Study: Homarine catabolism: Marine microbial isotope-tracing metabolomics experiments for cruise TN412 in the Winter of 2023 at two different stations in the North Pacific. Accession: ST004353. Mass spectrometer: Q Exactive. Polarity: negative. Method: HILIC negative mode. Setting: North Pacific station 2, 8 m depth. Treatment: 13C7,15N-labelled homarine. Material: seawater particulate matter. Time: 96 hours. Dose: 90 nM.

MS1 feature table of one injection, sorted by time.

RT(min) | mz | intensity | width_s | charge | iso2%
4.87 | 68.024 | 4.8e4 | 11 | - | -
4.88 | 155.001 | 9.2e4 | 18 | - | -
4.88 | 64.018 | 6.4e4 | 23 | - | -
4.90 | 87.008 | 1.0e5 | 31 | - | -
4.90 | 153.055 | 5.7e4 | 16 | - | -
4.90 | 180.077 | 5.5e4 | 52 | - | -
4.94 | 96.976 | 1.1e5 | 71 | - | -
4.94 | 109.065 | 8.1e4 | 29 | - | -
4.96 | 164.002 | 8.0e4 | 24 | - | -
4.98 | 66.017 | 5.9e4 | 22 | - | -
4.99 | 214.081 | 1.7e5 | 36 | - | -
4.99 | 139.006 | 6.3e4 | 11 | - | -
4.99 | 113.023 | 5.8e4 | 8 | - | -
5.01 | 168.059 | 5.6e4 | 16 | - | -
5.01 | 175.018 | 5.0e4 | 15 | - | -
5.04 | 110.071 | 5.9e4 | 62 | - | -
5.05 | 103.039 | 1.6e5 | 36 | - | -
5.07 | 266.090 | 1.4e5 | 17 | - | -
5.07 | 135.050 | 1.4e5 | 26 | - | -
5.08 | 215.069 | 5.3e4 | 62 | - | -
5.10 | 64.018 | 7.4e4 | 41 | - | -
5.11 | 61.017 | 3.6e5 | 13 | - | -
5.11 | 61.017 | 2.6e5 | 8 | - | -
5.11 | 152.038 | 5.8e4 | 14 | - | -
5.11 | 211.912 | 4.8e4 | 17 | - | -
5.13 | 135.043 | 1.9e5 | 31 | - | -
5.13 | 217.119 | 1.0e5 | 51 | - | -
5.13 | 288.072 | 8.2e4 | 23 | - | -
5.13 | 137.054 | 6.4e4 | 49 | - | -
5.14 | 207.088 | 5.6e4 | 30 | - | -
5.16 | 187.098 | 8.1e4 | 8 | - | -
5.16 | 148.070 | 6.4e4 | 23 | - | -
5.16 | 213.012 | 5.1e4 | 17 | - | -
5.16 | 80.024 | 5.1e4 | 7 | - | -
5.16 | 160.070 | 5.0e4 | 85 | - | -
5.16 | 184.007 | 4.9e4 | 17 | - | -
5.16 | 152.082 | 4.8e4 | 49 | - | -
5.17 | 61.002 | 1.3e5 | 9 | - | -
5.17 | 243.100 | 1.0e5 | 26 | - | -
5.17 | 252.100 | 6.5e4 | 34 | - | -
